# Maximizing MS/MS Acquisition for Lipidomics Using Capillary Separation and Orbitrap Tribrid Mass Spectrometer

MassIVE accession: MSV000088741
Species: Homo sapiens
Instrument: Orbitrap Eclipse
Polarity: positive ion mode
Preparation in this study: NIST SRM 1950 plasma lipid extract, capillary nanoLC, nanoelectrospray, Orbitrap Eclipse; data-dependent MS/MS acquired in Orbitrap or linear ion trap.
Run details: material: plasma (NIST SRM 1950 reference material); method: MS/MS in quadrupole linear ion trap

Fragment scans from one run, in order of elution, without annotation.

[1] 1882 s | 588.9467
'264.2641','161';
'265.2521','153';
'266.2130','95';
'340.3520','99';
'355.7320','99';
'356.9640','892';
'357.8210','123';
'371.6730','431';
'372.0560','399';
'389.0890','101';
'397.7080','120';
'398.1900','120';
'398.6540','686';
'399.0630','399';
'413.9440','354';
'439.8850','151';
'440.8221','999';
'441.4451','95';
'456.0050','223';
'482.8951','391';
'488.6831','108';
'546.9150','137'

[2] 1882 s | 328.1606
'56.8990','244';
'67.0340','87';
'69.0120','79';
'72.1040','66';
'81.0500','60';
'85.0590','64';
'91.1210','103';
'98.9651','287';
'109.0280','106';
'123.0710','75';
'154.0250','87';
'155.8990','58';
'181.1431','55';
'221.0491','929';
'224.9731','361';
'226.8871','73';
'229.0140','57';
'229.9740','88';
'232.9740','54';
'234.0240','113';
'239.0140','999';
'310.1601','140'

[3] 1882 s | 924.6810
'83.0311','52';
'86.0900','234';
'95.0180','38';
'97.0940','29';
'104.1081','184';
'121.1020','25';
'124.9490','25';
'147.0000','204';
'305.7850','138';
'306.1650','203';
'306.9550','183';
'389.3310','45';
'427.4411','29';
'553.6740','31';
'641.0790','45';
'648.0870','29';
'719.6280','47';
'741.6290','698';
'747.5510','29';
'779.5020','25';
'839.7560','51';
'865.7020','999'

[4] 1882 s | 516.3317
'56.9051','133';
'90.1170','82';
'119.1050','999';
'126.9850','102';
'135.0091','105';
'148.9661','119';
'174.9050','115';
'215.0651','119';
'295.2941','75';
'326.9910','116';
'327.3420','361';
'345.1090','88';
'350.3310','119';
'355.1671','928';
'404.2151','232';
'415.0400','160';
'430.9481','143';
'457.1320','151';
'460.2200','208';
'479.5400','87';
'481.4211','115';
'499.2941','155'

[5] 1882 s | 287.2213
'54.9400','261';
'56.9250','85';
'62.9830','97';
'68.9860','357';
'72.9091','132';
'82.9770','101';
'99.0981','999';
'107.0911','136';
'109.1390','94';
'117.0521','148';
'119.0120','88';
'125.0841','96';
'135.0101','130';
'149.1410','83';
'160.9340','115';
'181.1850','85';
'191.0320','129';
'213.0210','158';
'217.0801','82';
'227.1501','230';
'269.1280','211';
'270.9050','87'

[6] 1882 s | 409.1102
'54.9990','37';
'56.9471','88';
'69.0160','38';
'71.0430','85';
'81.0150','32';
'97.0571','40';
'101.0710','55';
'109.1410','72';
'123.1521','36';
'135.0190','33';
'149.0060','43';
'191.1550','40';
'229.0070','999';
'230.9661','47';
'253.0401','40';
'270.3061','35';
'270.9680','861';
'271.7291','40';
'349.0881','40';
'373.4131','43';
'374.2550','30';
'391.2010','47'

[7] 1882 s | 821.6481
'85.0431','10';
'86.0140','72';
'125.0880','13';
'146.9701','53';
'184.0470','999';
'185.1470','144';
'616.6140','16';
'638.6030','483';
'639.1840','21';
'762.6170','371';
'765.1671','11'

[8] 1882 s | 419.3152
'56.9720','876';
'58.0051','258';
'70.9780','776';
'72.0780','262';
'81.0470','106';
'83.0260','98';
'85.0320','410';
'86.0620','88';
'89.0480','130';
'97.0801','102';
'107.1090','109';
'135.1371','118';
'145.0600','125';
'149.0371','511';
'149.9900','785';
'151.0341','176';
'171.2070','930';
'172.1220','999';
'179.2210','112';
'202.1530','83';
'379.1650','197';
'385.2491','160'

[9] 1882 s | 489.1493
'73.9971','163';
'95.0991','221';
'105.0161','763';
'119.0181','255';
'120.0721','91';
'135.1061','97';
'149.0160','212';
'167.0620','170';
'199.2450','97';
'240.9390','92';
'255.0581','145';
'328.2641','111';
'334.8281','110';
'377.2430','471';
'377.7491','133';
'395.2211','137';
'400.9911','818';
'411.1490','594';
'418.9280','999';
'419.4100','103';
'471.0270','125';
'471.5221','106'

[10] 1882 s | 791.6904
'86.0880','45';
'87.1190','11';
'124.9910','21';
'162.9300','11';
'184.0780','999';
'185.0300','270';
'186.0520','130';
'187.0170','13';
'314.3230','181';
'608.5081','24';
'667.7740','21';
'732.5620','59';
'774.2660','47'

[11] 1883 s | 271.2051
'54.9311','227';
'56.9751','833';
'69.0620','246';
'71.0720','240';
'81.0130','359';
'87.9850','419';
'97.0380','270';
'98.9790','509';
'109.1350','421';
'123.0680','358';
'130.0920','466';
'142.0910','999';
'145.0421','182';
'146.9940','313';
'171.0931','223';
'175.0300','223';
'197.1871','367';
'201.1421','286';
'211.0871','330';
'215.1410','355';
'229.0630','903';
'253.0110','378'

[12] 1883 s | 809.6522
'125.0480','17';
'146.9760','71';
'184.0520','999';
'185.0410','133';
'604.6420','45';
'625.6010','20';
'626.6700','473';
'750.5960','327'

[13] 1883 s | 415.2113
'71.0461','23';
'72.9600','35';
'73.9830','20';
'84.9391','20';
'91.0381','57';
'101.0120','24';
'111.0911','46';
'119.0960','999';
'120.1011','683';
'129.0330','72';
'135.0130','44';
'151.0520','24';
'152.0640','21';
'202.1810','27';
'216.1060','49';
'237.0820','16';
'255.1550','20';
'345.0410','28';
'345.8370','53';
'346.1750','40';
'363.2031','19';
'398.2900','16'

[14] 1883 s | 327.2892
'56.9131','287';
'66.9541','90';
'68.9680','52';
'71.0260','193';
'81.0370','97';
'83.0110','77';
'85.0131','91';
'95.0450','189';
'99.0660','999';
'127.0320','49';
'137.0190','61';
'152.0650','55';
'153.0090','192';
'170.9930','49';
'175.0260','179';
'215.0600','103';
'227.9871','59';
'229.0581','82';
'233.0350','368';
'250.9801','256';
'271.2630','45';
'309.0040','61'

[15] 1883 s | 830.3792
'71.0670','14';
'86.0670','70';
'146.9710','89';
'184.0681','999';
'185.0050','108';
'185.9880','38';
'314.3610','15';
'369.9321','17';
'370.3910','848';
'570.5200','49';
'625.4490','48';
'646.4730','13';
'647.5421','537';
'771.5530','209'

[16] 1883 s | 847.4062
'73.9620','88';
'86.1080','60';
'167.1530','47';
'184.0780','882';
'184.9310','137';
'221.2080','55';
'225.1090','77';
'225.8720','44';
'238.9880','67';
'287.2630','43';
'298.3420','36';
'299.0310','34';
'300.0920','45';
'369.1451','37';
'370.3651','999';
'570.3540','39';
'570.7180','123';
'664.3311','51';
'664.6680','150';
'787.5920','43';
'788.5540','260';
'830.4250','156'

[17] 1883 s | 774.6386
'71.0411','36';
'86.0940','204';
'146.9541','468';
'183.9641','999';
'185.0491','181';
'186.0580','34';
'314.3820','199';
'315.3460','343';
'384.6980','18';
'426.7820','40';
'474.4621','35';
'483.8050','21';
'510.8670','81';
'514.9030','33';
'543.0140','20';
'570.6850','330';
'579.0020','37';
'592.5601','870';
'605.9680','36';
'651.5720','71';
'716.0490','42';
'716.5811','525'

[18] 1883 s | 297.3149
'56.9020','508';
'69.0870','397';
'71.0331','279';
'72.9380','256';
'79.0070','84';
'81.0181','286';
'83.0201','220';
'91.1100','195';
'95.0870','170';
'97.0260','230';
'109.1340','162';
'121.0850','176';
'122.9970','110';
'133.0710','130';
'135.0630','126';
'199.0280','110';
'225.0310','311';
'226.1840','163';
'227.0630','999';
'228.8460','112';
'281.1071','154';
'282.9180','182'

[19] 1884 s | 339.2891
'54.9230','172';
'56.9950','999';
'69.0860','485';
'70.9371','231';
'81.0420','357';
'83.1090','480';
'88.0780','161';
'95.0620','321';
'100.1310','433';
'102.0171','218';
'109.1341','301';
'111.1530','234';
'137.1431','176';
'149.1370','223';
'165.1060','160';
'210.1070','469';
'227.1710','267';
'249.1710','349';
'267.3110','192';
'277.2130','201';
'284.2331','229';
'323.3330','162'

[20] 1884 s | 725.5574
'80.9591','56';
'86.0340','116';
'95.0480','71';
'146.9651','121';
'184.0070','45';
'291.3550','56';
'292.0280','42';
'337.2570','218';
'363.4300','41';
'438.9400','37';
'439.4290','55';
'453.0200','35';
'453.4140','96';
'542.5760','210';
'543.5560','999';
'551.6990','112';
'579.6830','68';
'585.4611','120';
'637.6450','45';
'666.6091','35';
'667.5200','770';
'668.4480','35'

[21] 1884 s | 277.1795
'56.9210','952';
'60.0110','779';
'85.0951','202';
'110.0580','245';
'122.1140','207';
'131.1011','198';
'136.0221','216';
'138.0140','427';
'148.9191','242';
'160.0770','224';
'161.0381','250';
'164.8400','290';
'178.0350','268';
'194.1160','297';
'203.1420','202';
'204.9441','340';
'217.9360','442';
'221.2680','212';
'222.1430','999';
'235.2391','419';
'236.2210','870';
'260.9221','297'

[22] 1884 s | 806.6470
'86.1090','62';
'124.9580','16';
'146.9791','44';
'184.0701','999';
'601.5560','34';
'623.5891','162';
'747.5540','60'

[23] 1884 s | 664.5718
'339.2650','19';
'367.3030','22';
'383.2090','11';
'395.2400','37';
'439.1790','96';
'440.2430','113';
'456.7730','30';
'471.7450','13';
'495.3060','391';
'496.3451','999';
'498.8391','32';
'512.9280','11';
'513.8491','30';
'540.8640','34';
'551.3220','195';
'552.3370','901';
'607.4351','53';
'608.4410','507';
'622.8650','38';
'629.5430','42';
'646.6190','12';
'647.5460','96'

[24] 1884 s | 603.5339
'66.8891','56';
'69.0910','53';
'81.0550','107';
'83.1011','71';
'95.0820','101';
'97.0471','49';
'109.1100','58';
'111.1250','30';
'121.0750','50';
'135.1620','44';
'236.2440','27';
'252.2990','96';
'263.3300','34';
'264.2380','999';
'265.2601','55';
'282.3210','200';
'299.3570','65';
'340.2860','25';
'345.4050','69';
'364.2410','34';
'569.5441','55';
'586.5820','192'

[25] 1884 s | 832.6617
'86.0950','70';
'124.9770','13';
'146.9281','33';
'184.0341','999';
'629.6221','18';
'650.6530','11';
'651.5491','141';
'775.5521','64'

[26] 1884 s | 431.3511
'56.9791','162';
'69.0520','84';
'70.9760','95';
'72.9790','78';
'85.0781','110';
'90.9930','80';
'95.0720','101';
'133.0931','154';
'150.9850','145';
'165.1310','238';
'166.0191','92';
'167.0170','999';
'175.0280','85';
'179.1641','130';
'185.0590','77';
'189.0640','171';
'193.1880','133';
'207.1050','335';
'221.1611','103';
'345.2160','106';
'360.9601','402';
'413.3900','200'

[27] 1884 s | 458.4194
'71.0201','87';
'73.8991','52';
'85.0510','67';
'88.0040','111';
'109.1201','150';
'123.1110','79';
'127.0470','999';
'181.1271','226';
'185.1870','153';
'189.0210','48';
'199.0700','297';
'202.1120','75';
'202.8401','95';
'203.1720','216';
'295.3340','59';
'308.2800','788';
'311.3260','76';
'315.2991','47';
'341.3280','45';
'384.8280','50';
'398.2990','49';
'402.2501','56'

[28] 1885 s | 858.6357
'90.9461','116';
'95.0100','73';
'105.0390','65';
'116.9990','37';
'121.0840','47';
'133.0780','46';
'135.1310','67';
'146.9240','107';
'149.0961','40';
'158.9551','38';
'184.0930','474';
'185.1500','79';
'385.0380','73';
'385.3600','999';
'474.3061','294';
'474.7071','66';
'653.5070','68';
'675.6500','538';
'678.4980','38';
'717.7681','58';
'799.5361','221';
'858.6450','433'

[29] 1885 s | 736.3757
'74.0390','61';
'86.0980','34';
'125.0010','17';
'184.0820','999';
'185.1750','363';
'186.0891','123';
'215.1750','17';
'264.1451','37';
'359.1180','188';
'427.1830','326';
'428.0051','24';
'495.2830','82';
'495.6790','57';
'498.0871','28';
'539.3260','17';
'551.3050','249';
'563.1241','19';
'575.4911','38';
'607.4070','226';
'612.4670','73';
'612.9540','34';
'663.4760','138'

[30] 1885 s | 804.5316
'86.1001','148';
'146.9590','159';
'184.0670','679';
'185.0890','143';
'185.9670','95';
'186.8330','12';
'313.1580','44';
'489.2410','31';
'495.2591','46';
'551.4010','51';
'599.5530','108';
'599.9950','14';
'607.4380','37';
'621.5560','999';
'622.3890','17';
'663.6390','14';
'745.5060','333';
'745.9260','24';
'746.3680','10'

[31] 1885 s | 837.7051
'86.0421','88';
'124.9190','16';
'146.9341','51';
'184.0990','999';
'185.0381','81';
'186.0310','11';
'632.6921','22';
'652.6600','12';
'653.6671','41';
'654.7191','461';
'777.5460','20';
'778.6791','363'

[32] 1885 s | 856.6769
'86.0880','114';
'104.0710','25';
'109.0530','20';
'146.9170','64';
'184.1281','999';
'185.0920','150';
'185.9510','17';
'339.3040','20';
'395.2540','16';
'531.9031','14';
'619.5240','17';
'652.3940','24';
'652.7410','26';
'673.5771','43';
'674.5181','367';
'674.9391','66';
'685.4920','16';
'768.3480','14';
'797.3720','29';
'798.6720','136';
'824.4901','16';
'839.7090','23'

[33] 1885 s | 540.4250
'81.0650','33';
'88.9901','37';
'95.1171','32';
'102.1410','52';
'123.1580','176';
'133.0240','66';
'148.9720','33';
'202.1670','54';
'245.0630','30';
'284.8080','67';
'298.9230','34';
'299.9950','48';
'300.9791','43';
'302.1511','28';
'303.0770','29';
'334.8560','29';
'335.2090','56';
'340.3011','999';
'399.2701','36';
'507.0831','50';
'522.5181','67';
'540.4171','736'

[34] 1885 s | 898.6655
'78.9950','11';
'81.0681','31';
'83.0690','12';
'86.1200','130';
'95.0620','36';
'105.0220','12';
'109.1210','18';
'119.1330','12';
'123.1050','12';
'133.1380','11';
'135.0721','26';
'146.9460','359';
'184.1780','20';
'389.4480','28';
'693.6260','70';
'715.6301','574';
'716.3961','11';
'839.6760','999'

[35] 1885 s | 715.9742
'356.6740','510';
'384.7520','972';
'398.8920','161';
'399.8710','161';
'400.7570','296';
'426.6641','999';
'441.7510','450';
'468.8151','962';
'483.9481','308';
'510.8640','956';
'514.7930','396';
'515.9530','139';
'521.9830','126';
'542.9940','453';
'563.9600','237';
'564.8671','242';
'578.9301','686';
'591.7300','216';
'592.0350','168';
'605.9531','490';
'606.3500','173';
'655.8710','135'

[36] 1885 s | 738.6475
'81.1110','41';
'83.1040','40';
'85.1170','28';
'95.0510','68';
'97.0890','26';
'109.0640','125';
'125.0120','28';
'155.0711','49';
'184.0320','999';
'185.0551','269';
'185.9951','121';
'239.2270','33';
'313.3121','54';
'439.4431','25';
'453.4500','53';
'467.4431','736';
'467.9951','57';
'535.9271','51';
'551.5790','284';
'565.6350','30';
'599.6401','153';
'681.5820','56'

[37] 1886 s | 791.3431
'184.0800','959';
'185.0571','77';
'185.9890','78';
'250.2440','85';
'252.3100','61';
'262.2350','999';
'263.9001','35';
'264.2461','668';
'280.2550','62';
'282.3281','38';
'315.2931','113';
'368.3280','25';
'493.3880','34';
'600.6270','25';
'603.5500','22';
'609.5071','19';
'612.6910','155';
'614.7350','108';
'630.6201','95';
'651.6550','19';
'733.5891','39';
'775.3240','45'

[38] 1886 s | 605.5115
'67.0380','34';
'68.9331','23';
'71.0650','34';
'81.0810','57';
'83.1060','45';
'85.0870','35';
'95.0100','54';
'97.1160','59';
'109.1420','47';
'121.0780','25';
'135.0641','31';
'225.1810','46';
'264.3271','118';
'272.3281','54';
'282.1771','19';
'299.2380','836';
'346.3510','999';
'549.5081','31';
'569.4100','25';
'570.6380','799';
'571.4271','21';
'587.5850','70'

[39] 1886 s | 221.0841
'44.9430','29';
'56.9340','54';
'69.0260','39';
'72.9761','124';
'75.0051','55';
'81.0490','27';
'91.0581','232';
'93.0760','131';
'95.0300','50';
'107.0610','47';
'109.1220','51';
'110.9150','27';
'121.1140','47';
'125.0200','25';
'135.0240','32';
'137.0971','25';
'139.1331','34';
'149.0851','999';
'163.0531','39';
'177.0580','71';
'181.0350','25';
'205.0800','43'

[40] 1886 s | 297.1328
'54.8991','490';
'57.0060','291';
'69.0370','201';
'71.0390','129';
'73.0060','206';
'78.9760','90';
'81.0180','369';
'91.0051','187';
'92.9501','76';
'95.1080','166';
'97.0820','125';
'111.1380','98';
'121.1130','102';
'135.1250','97';
'138.9920','88';
'225.0620','390';
'226.0361','152';
'227.0030','999';
'279.1860','150';
'281.0800','140';
'282.8030','89';
'283.1570','115'

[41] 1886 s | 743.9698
'86.0640','68';
'184.0660','999';
'185.0911','53';
'264.2530','137';
'286.2780','821';
'386.6581','52';
'401.7800','48';
'414.8871','127';
'429.8161','147';
'456.8710','105';
'470.7760','48';
'471.9490','63';
'485.7930','51';
'486.8300','51';
'498.8220','124';
'513.5690','292';
'527.8000','71';
'540.7640','341';
'580.6960','50';
'586.6890','146';
'604.6390','209';
'622.9360','271'

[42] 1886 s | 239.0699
'44.9111','471';
'54.9870','154';
'57.0811','483';
'67.0001','126';
'68.9420','361';
'73.0851','530';
'81.0301','228';
'83.0280','160';
'89.0250','387';
'91.0280','703';
'95.1010','207';
'105.0421','571';
'109.0030','270';
'118.9911','176';
'122.9120','211';
'133.1370','310';
'150.9310','130';
'162.9100','132';
'169.0861','143';
'182.9371','206';
'193.0060','144';
'221.0960','999'

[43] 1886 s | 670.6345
'95.1040','128';
'119.1360','49';
'123.0590','60';
'263.1790','132';
'264.1411','83';
'280.2460','327';
'298.3600','118';
'316.2500','224';
'334.1490','92';
'354.4040','244';
'369.2460','53';
'408.3820','152';
'425.4640','67';
'495.1880','69';
'502.5230','57';
'558.3830','146';
'614.5490','107';
'616.5150','62';
'616.8350','61';
'634.6480','999';
'635.4250','54';
'652.6981','968'

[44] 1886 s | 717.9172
'184.0320','940';
'358.6670','261';
'385.7610','167';
'386.7400','790';
'400.6800','157';
'402.8460','197';
'427.9150','151';
'428.8130','695';
'443.7531','150';
'470.7290','820';
'479.8520','137';
'484.9111','171';
'485.8650','460';
'512.9320','999';
'516.6721','181';
'523.8190','403';
'538.8771','132';
'545.0040','316';
'566.0050','276';
'580.9130','478';
'593.9280','238';
'607.9590','376'

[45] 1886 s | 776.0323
'387.1730','317';
'401.8571','361';
'428.8670','711';
'429.9880','467';
'470.9790','502';
'471.7891','862';
'498.7791','329';
'512.6980','388';
'513.8980','765';
'517.7200','492';
'518.0360','418';
'539.8030','400';
'545.9160','389';
'555.0260','329';
'555.8870','566';
'567.8361','517';
'581.8280','452';
'594.8721','390';
'596.5880','391';
'609.2191','444';
'654.5790','999';
'719.0151','959'

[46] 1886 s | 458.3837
'56.9480','81';
'71.0541','77';
'88.1100','28';
'109.0431','180';
'118.1340','32';
'121.1350','73';
'127.1720','999';
'132.9870','38';
'135.1541','31';
'139.0091','75';
'153.1230','210';
'181.0381','447';
'185.0790','205';
'199.1671','156';
'202.7650','45';
'203.1190','372';
'308.0670','148';
'308.3700','123';
'311.3280','27';
'315.1190','68';
'398.2490','33';
'402.6780','32'

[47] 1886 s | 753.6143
'86.1080','39';
'124.9090','18';
'184.0690','999';
'184.9870','282';
'186.0410','110';
'570.5571','66';
'572.5180','12';
'696.4870','10'

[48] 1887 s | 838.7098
'86.0280','49';
'104.1231','10';
'125.0021','22';
'146.9090','17';
'184.0121','999';
'185.0840','87';
'654.4680','13';
'654.7920','16';
'655.6860','106';
'778.6270','11';
'779.7380','98';
'838.7170','109'

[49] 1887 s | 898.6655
'81.0031','27';
'86.0200','217';
'92.9630','27';
'95.0711','60';
'97.0000','48';
'109.0490','25';
'123.1070','28';
'146.9610','272';
'184.0531','627';
'305.3540','23';
'325.3730','28';
'453.1450','35';
'497.2421','24';
'512.0960','30';
'525.5440','25';
'695.5010','41';
'695.9600','22';
'716.5900','63';
'717.7421','534';
'832.6960','35';
'840.6951','149';
'841.6890','999'

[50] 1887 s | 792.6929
'86.1050','65';
'109.1210','17';
'125.0670','19';
'184.0381','999';
'185.0251','163';
'186.0300','107';
'250.3040','54';
'252.2401','45';
'262.1971','705';
'264.2761','581';
'280.3420','75';
'282.2461','48';
'315.3420','21';
'368.4211','19';
'493.4320','48';
'600.6940','28';
'612.6570','112';
'614.6990','88';
'630.6710','62';
'651.5890','26';
'733.5580','36';
'792.6921','183'

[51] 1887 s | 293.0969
'56.9040','60';
'58.9401','77';
'68.8990','41';
'71.0690','63';
'81.0750','38';
'95.0630','45';
'97.0491','36';
'101.1000','624';
'107.0980','44';
'121.0750','51';
'123.0670','999';
'149.0480','186';
'153.0831','38';
'180.9500','47';
'196.9510','83';
'209.2041','36';
'211.0550','36';
'219.1681','42';
'233.1611','65';
'237.0491','36';
'257.1931','49';
'275.1070','48'

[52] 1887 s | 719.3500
'81.0771','19';
'86.0800','50';
'125.0921','24';
'127.1360','19';
'184.0630','999';
'185.0220','144';
'210.9101','34';
'226.9250','66';
'229.0411','39';
'265.1471','40';
'279.1001','24';
'359.1820','471';
'427.2220','307';
'463.2521','25';
'513.8671','29';
'522.7870','27';
'563.1921','22';
'578.5391','70';
'594.5781','22';
'612.3561','18';
'659.0301','35';
'701.5261','27'

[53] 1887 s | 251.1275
'56.9840','159';
'58.9971','999';
'68.9670','36';
'81.0601','27';
'83.1080','30';
'95.1021','131';
'98.9890','223';
'109.0880','33';
'111.1120','37';
'117.1351','38';
'120.0681','109';
'121.0620','64';
'123.0460','32';
'135.1510','35';
'148.9520','279';
'152.0721','32';
'153.0110','69';
'163.0750','29';
'191.0430','40';
'195.1951','55';
'209.1470','46';
'233.1281','135'

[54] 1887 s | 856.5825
'97.0410','15';
'104.1231','13';
'146.9240','99';
'162.9951','17';
'184.0860','999';
'184.9410','49';
'281.9600','16';
'284.0951','15';
'427.5070','17';
'464.4731','16';
'478.3200','16';
'502.3930','19';
'503.2880','15';
'505.2231','19';
'511.1030','16';
'513.1630','17';
'519.5710','14';
'651.5261','102';
'673.5480','750';
'686.5860','16';
'779.6151','19';
'797.6340','292'

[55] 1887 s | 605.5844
'68.9470','55';
'70.9550','57';
'81.0170','91';
'85.0370','41';
'95.0551','88';
'97.1361','44';
'109.0610','58';
'111.1010','32';
'121.1610','45';
'123.1460','44';
'135.0420','30';
'225.1391','69';
'264.1530','146';
'265.2591','141';
'299.2531','949';
'346.2981','999';
'346.9281','41';
'549.5980','31';
'570.5651','849';
'571.3050','31';
'587.6271','86';
'605.5930','618'

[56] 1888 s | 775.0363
'184.0791','657';
'314.3260','889';
'355.8160','341';
'383.8460','576';
'398.7610','210';
'399.9200','127';
'424.7370','164';
'425.8640','553';
'440.7310','298';
'467.8510','493';
'482.9171','225';
'509.9410','999';
'513.8541','422';
'514.6810','180';
'525.9561','152';
'541.9070','592';
'551.9360','177';
'563.9561','153';
'578.0520','387';
'590.9250','217';
'605.0450','368';
'715.0850','691'

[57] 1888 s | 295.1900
'57.0000','138';
'73.0090','224';
'81.0260','18';
'82.9960','16';
'85.0790','16';
'91.0311','230';
'94.9740','16';
'109.1391','18';
'123.1241','17';
'132.9921','20';
'136.9921','32';
'149.0820','21';
'161.0550','23';
'175.1080','22';
'193.0150','22';
'221.0211','39';
'222.0350','14';
'225.0201','999';
'226.9861','185';
'239.0500','20';
'249.1210','39';
'277.2901','23'

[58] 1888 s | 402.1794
'54.9410','37';
'72.9980','36';
'91.0440','34';
'99.1090','999';
'100.0331','356';
'128.9230','54';
'148.9540','38';
'149.8991','32';
'157.0161','31';
'166.9970','40';
'171.0750','137';
'185.0090','52';
'220.8380','37';
'222.0401','103';
'224.9620','179';
'226.0901','226';
'227.0430','47';
'239.0700','124';
'240.0710','112';
'296.1310','189';
'300.1430','39';
'314.1111','73'

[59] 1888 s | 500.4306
'55.9241','34';
'59.0281','70';
'73.9850','999';
'80.9720','50';
'84.9650','30';
'117.0470','26';
'135.0411','24';
'184.9501','59';
'202.9080','153';
'203.2451','45';
'216.0540','21';
'233.0781','20';
'283.3390','42';
'299.0481','35';
'306.1611','19';
'384.7220','19';
'406.3611','24';
'443.7080','36';
'444.1100','85';
'444.4600','69';
'447.4891','26';
'482.4870','42'

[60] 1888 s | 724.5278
'81.1000','141';
'88.0880','112';
'92.9321','136';
'118.9031','137';
'128.8950','158';
'146.9561','353';
'165.1671','114';
'170.9710','158';
'175.0740','165';
'203.0950','121';
'337.2650','113';
'361.3250','999';
'364.0491','220';
'476.2480','136';
'517.1891','122';
'541.4530','429';
'552.4301','167';
'578.4651','456';
'578.8090','139';
'600.2850','304';
'600.6590','430';
'665.5800','180'

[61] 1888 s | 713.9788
'354.8010','352';
'382.6930','879';
'397.8311','279';
'398.4330','106';
'424.8481','894';
'428.7281','107';
'439.8070','321';
'453.7020','112';
'466.9901','406';
'470.8920','192';
'481.8101','324';
'493.5201','115';
'508.5070','126';
'509.0360','833';
'512.8110','389';
'513.9910','153';
'541.0500','270';
'561.9171','170';
'562.7941','242';
'576.9430','999';
'589.8781','180';
'604.0880','600'

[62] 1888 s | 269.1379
'55.8970','124';
'57.0051','594';
'58.9520','72';
'69.0620','98';
'71.0281','335';
'80.9700','77';
'95.0061','167';
'96.1021','86';
'99.0371','999';
'100.0120','889';
'111.0571','79';
'121.1190','85';
'125.1221','61';
'135.0261','57';
'144.1470','77';
'154.1651','70';
'158.1741','339';
'195.1300','84';
'196.0880','90';
'200.1141','65';
'228.1550','145';
'252.2970','98'

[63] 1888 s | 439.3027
'66.9081','16';
'70.9900','15';
'80.9960','14';
'84.9811','12';
'95.0580','27';
'109.0430','12';
'121.0250','13';
'123.0240','10';
'327.0731','945';
'327.8300','19';
'345.0120','10';
'379.2940','30';
'383.1220','999';
'421.3700','16'
